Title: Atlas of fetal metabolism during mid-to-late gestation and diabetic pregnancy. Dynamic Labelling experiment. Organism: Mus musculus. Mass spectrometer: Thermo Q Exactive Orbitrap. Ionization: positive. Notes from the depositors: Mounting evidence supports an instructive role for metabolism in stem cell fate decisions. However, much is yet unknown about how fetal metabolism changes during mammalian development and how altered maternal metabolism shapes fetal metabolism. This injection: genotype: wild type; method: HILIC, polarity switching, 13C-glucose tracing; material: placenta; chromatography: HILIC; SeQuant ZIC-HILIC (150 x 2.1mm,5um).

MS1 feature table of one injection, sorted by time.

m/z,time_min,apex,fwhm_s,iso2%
397.915,11.38,4.3e3,24,-
276.920,11.38,4.0e3,31,-
210.113,11.38,3.7e3,30,-
523.997,11.43,8.2e4,17,-
255.097,11.43,3.9e4,20,-
545.979,11.43,3.2e4,17,-
567.960,11.43,1.3e4,20,-
112.109,11.43,1.2e4,37,-
160.108,11.43,7.8e3,14,-
212.077,11.43,7.1e3,44,-
140.959,11.43,5.8e3,44,-
375.936,11.43,5.6e3,41,-
89.108,11.43,5.5e3,27,-
93.070,11.43,4.4e3,73,-
169.133,11.43,3.7e3,37,-
156.138,11.43,3.7e3,51,-
262.906,11.43,3.6e3,37,-
200.128,11.43,3.5e3,17,-
215.139,11.49,1.1e5,20,-
198.112,11.49,6.6e4,20,-
131.118,11.49,5.9e4,20,-
355.133,11.49,2.9e4,20,-
273.141,11.49,2.9e4,17,-
462.247,11.49,2.8e4,20,-
252.157,11.49,2.2e4,20,-
319.160,11.49,2.2e4,24,-
216.122,11.49,2.0e4,20,-
72.081,11.49,1.3e4,30,-
329.137,11.49,1.3e4,20,-
278.902,11.49,1.0e4,44,-
185.990,11.49,9.8e3,135,-
354.137,11.49,8.8e3,14,-
433.110,11.49,8.8e3,20,-
124.938,11.49,8.2e3,70,-
322.909,11.49,7.6e3,47,-
197.128,11.49,5.1e3,44,-
221.149,11.49,5.1e3,27,-
168.102,11.49,5.1e3,40,-
144.927,11.55,3.2e4,54,-
405.199,11.55,1.8e4,77,-
261.121,11.55,1.6e4,31,-
396.915,11.55,1.4e4,73,-
244.932,11.55,1.2e4,57,-
251.171,11.55,1.2e4,17,-
585.115,11.55,1.2e4,14,-
272.019,11.55,1.1e4,20,-
242.907,11.55,1.1e4,44,-
186.912,11.55,1.0e4,51,-
313.982,11.55,9.9e3,67,-
234.917,11.55,8.4e3,41,-
311.944,11.55,8.0e3,61,-
300.928,11.55,7.9e3,60,-
235.169,11.55,6.2e3,64,-
174.001,11.55,5.2e3,64,-
334.910,11.55,4.3e3,34,-
136.087,11.55,3.9e3,14,-
314.178,11.55,3.8e3,34,-
344.891,11.55,3.7e3,24,-
88.076,11.60,9.7e4,44,-
193.094,11.60,5.1e4,44,-
250.038,11.60,3.1e4,24,-
341.002,11.60,3.0e4,20,-
220.925,11.60,2.7e4,60,-
304.899,11.60,1.5e4,54,-
352.921,11.60,9.1e3,44,-
246.921,11.60,6.9e3,64,-
256.983,11.60,6.7e3,54,-
351.936,11.60,6.2e3,47,-
218.936,11.60,6.2e3,44,-
452.879,11.60,5.5e3,37,-
400.886,11.60,5.2e3,38,-
164.920,11.60,5.1e3,44,-
317.942,11.60,5.1e3,44,-
261.192,11.60,4.8e3,17,-
154.122,11.60,4.4e3,41,-
413.212,11.66,6.8e4,20,-
405.009,11.66,2.7e4,17,-
603.022,11.66,2.0e4,17,-
374.902,11.66,1.3e4,34,-
209.068,11.66,1.3e4,30,-
166.975,11.66,1.2e4,54,-
598.066,11.66,1.1e4,14,-
168.946,11.66,8.4e3,44,-
202.068,11.66,5.6e3,44,-
297.960,11.66,4.7e3,50,-
84.081,11.72,1.0e5,10,-
260.171,11.72,4.3e4,17,-
459.617,11.72,2.5e4,20,-
470.270,11.72,5.8e3,14,-
113.096,11.72,3.9e3,47,-
268.163,11.77,1.4e4,13,-
117.091,11.77,5.3e3,83,-
144.138,11.77,4.5e3,30,-
499.079,11.83,4.6e4,20,-
320.217,11.83,3.9e4,30,-
204.134,11.83,2.8e4,20,-
521.061,11.83,2.6e4,13,-
123.594,11.83,2.3e4,16,-
247.178,11.83,2.1e4,20,-
369.124,11.83,2.1e4,20,-
363.115,11.83,1.4e4,16,-
216.632,11.83,1.3e4,16,-
543.043,11.83,1.2e4,13,-
156.110,11.83,6.2e3,140,-
445.119,11.83,4.1e3,33,-
575.265,11.88,8.8e4,20,-
147.107,11.88,8.4e4,17,-
487.212,11.88,8.2e4,20,-
101.108,11.88,5.6e4,16,-
130.082,11.88,5.3e4,20,-
112.076,11.88,5.0e4,20,-
213.094,11.88,4.4e4,69,-
509.195,11.88,4.2e4,16,-
315.200,11.88,4.0e4,13,-
423.182,11.88,2.9e4,23,-
275.207,11.88,2.0e4,23,-
147.122,11.88,1.6e4,16,-
351.045,11.88,1.4e4,13,-
225.090,11.88,1.2e4,20,-
173.109,11.88,1.1e4,20,-
537.210,11.88,9.8e3,13,-
714.809,11.88,9.3e3,52,-
85.065,11.88,9.2e3,36,-
367.030,11.88,9.0e3,17,-
130.094,11.88,8.9e3,16,-
229.154,11.88,8.4e3,16,-
389.011,11.88,7.9e3,20,-
230.124,11.88,7.5e3,17,-
149.060,11.88,7.4e3,220,-
431.010,11.88,7.4e3,17,-
212.127,11.88,7.4e3,89,-
481.015,11.88,7.3e3,23,-
271.143,11.88,7.0e3,16,-
131.162,11.88,6.5e3,139,-
110.105,11.88,6.5e3,539,-
212.164,11.88,6.2e3,343,-
129.091,11.88,5.7e3,142,-
231.134,11.88,4.8e3,76,-
151.086,11.88,4.4e3,67,-
185.068,11.93,6.4e4,20,-
527.250,11.93,6.3e4,13,-
293.218,11.93,6.2e4,16,-
212.105,11.93,6.0e4,112,-
207.050,11.93,5.7e4,20,-
85.085,11.93,4.5e4,20,-
402.164,11.93,3.8e4,20,-
131.083,11.93,2.8e4,20,-
413.163,11.93,2.4e4,13,-
289.053,11.93,2.3e4,20,-
152.068,11.93,2.0e4,20,-
273.068,11.93,2.0e4,20,-
337.182,11.93,1.8e4,13,-
375.137,11.93,1.7e4,13,-
479.122,11.93,1.6e4,13,-
435.145,11.93,1.3e4,13,-
111.092,11.93,1.2e4,20,-
469.014,11.93,1.1e4,20,-
369.055,11.93,1.0e4,17,-
170.092,11.93,9.1e3,20,-
327.008,11.93,8.9e3,46,-
570.251,11.93,8.8e3,13,-
189.081,11.93,8.7e3,13,-
216.095,11.93,7.6e3,30,-
155.070,11.93,6.4e3,280,-
183.138,11.93,6.2e3,93,-
135.080,11.93,6.0e3,56,-
267.058,11.93,5.9e3,13,-
416.027,11.93,4.9e3,27,-
105.070,11.93,4.8e3,36,-
88.076,11.99,9.1e4,33,-
147.106,11.99,6.8e4,20,-
174.124,11.99,4.7e4,20,-
311.035,11.99,3.2e4,20,-
385.028,11.99,1.7e4,23,-
399.156,11.99,1.7e4,23,-
252.048,11.99,9.4e3,60,-
285.069,11.99,8.7e3,16,-
502.996,11.99,8.2e3,26,-
247.043,11.99,8.2e3,23,-
198.124,11.99,7.2e3,144,-
370.233,11.99,5.7e3,62,-
231.069,12.05,6.5e4,29,-
363.046,12.05,2.1e4,29,-
714.641,12.05,9.6e3,46,-
465.127,12.05,5.3e3,20,-
122.060,12.05,5.3e3,206,-
737.317,12.10,4.2e4,16,-
297.040,12.10,1.3e4,23,-
337.032,12.10,7.1e3,29,-
140.070,12.10,5.3e3,275,-
112.118,12.10,5.2e3,20,-
158.092,12.16,9.7e4,10,-
303.213,12.16,7.7e3,35,-
123.055,12.21,3.1e4,163,-
70.065,12.21,1.8e4,10,-
180.904,12.21,8.5e3,103,-
714.890,12.21,8.1e3,33,-
185.153,12.21,5.1e3,121,-
175.147,12.26,1.0e4,26,-
127.075,12.26,8.9e3,775,-
